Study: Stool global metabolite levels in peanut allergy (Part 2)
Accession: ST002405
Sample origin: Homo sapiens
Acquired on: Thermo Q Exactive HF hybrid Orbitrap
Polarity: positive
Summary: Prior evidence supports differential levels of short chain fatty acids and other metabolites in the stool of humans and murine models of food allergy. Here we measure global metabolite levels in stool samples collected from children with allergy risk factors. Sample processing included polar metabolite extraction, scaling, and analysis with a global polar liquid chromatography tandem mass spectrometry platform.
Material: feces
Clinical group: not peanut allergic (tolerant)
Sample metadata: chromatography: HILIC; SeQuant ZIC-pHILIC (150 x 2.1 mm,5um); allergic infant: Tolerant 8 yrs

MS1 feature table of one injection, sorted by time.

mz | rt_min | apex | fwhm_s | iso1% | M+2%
306.1560 | 5.97 | 1.4e5 | 55 | - | -
224.1287 | 5.97 | 1.4e5 | 29 | - | -
322.1393 | 5.97 | 1.1e5 | 6 | - | -
250.1081 | 5.97 | 1.0e5 | 20 | - | -
142.0867 | 5.99 | 3.5e5 | 13 | - | -
170.0927 | 5.99 | 2.2e5 | 24 | - | -
114.0663 | 5.99 | 2.2e5 | 13 | - | -
213.1071 | 5.99 | 2.0e5 | 13 | - | -
280.1277 | 5.99 | 1.8e5 | 26 | - | -
258.0989 | 5.99 | 1.6e5 | 33 | - | -
155.0706 | 5.99 | 1.3e5 | 24 | - | -
204.1062 | 6.02 | 3.2e5 | 30 | - | -
201.0762 | 6.02 | 2.7e5 | 41 | - | -
184.0608 | 6.02 | 2.7e5 | 78 | - | -
157.0862 | 6.02 | 1.9e5 | 37 | - | -
148.0430 | 6.02 | 1.8e5 | 24 | - | -
273.1065 | 6.02 | 1.5e5 | 17 | - | -
309.1536 | 6.02 | 1.4e5 | 29 | - | -
200.0354 | 6.02 | 1.2e5 | 28 | - | -
264.1433 | 6.04 | 4.5e5 | 30 | - | -
295.1638 | 6.04 | 3.8e5 | 44 | - | -
273.1454 | 6.04 | 3.7e5 | 55 | - | -
214.1187 | 6.04 | 2.6e5 | 13 | - | -
228.1239 | 6.04 | 1.9e5 | 13 | - | -
167.0568 | 6.04 | 1.9e5 | 10 | - | -
150.0779 | 6.04 | 1.8e5 | 14 | - | -
336.1645 | 6.04 | 1.8e5 | 52 | - | -
200.0359 | 6.04 | 1.4e5 | 13 | - | -
290.1971 | 6.04 | 1.3e5 | 61 | - | -
239.1017 | 6.04 | 1.2e5 | 33 | - | -
260.1681 | 6.04 | 1.1e5 | 44 | - | -
295.1664 | 6.06 | 4.3e5 | 44 | - | -
90.0556 | 6.06 | 3.9e5 | 35 | - | -
171.1019 | 6.06 | 1.4e5 | 30 | - | -
256.1381 | 6.06 | 1.4e5 | 15 | - | -
288.1565 | 6.06 | 1.3e5 | 23 | - | -
269.1006 | 6.06 | 1.1e5 | 23 | - | -
360.1647 | 6.06 | 1.1e5 | 46 | - | -
286.1757 | 6.06 | 1.1e5 | 31 | - | -
234.0984 | 6.06 | 1.0e5 | 9 | - | -
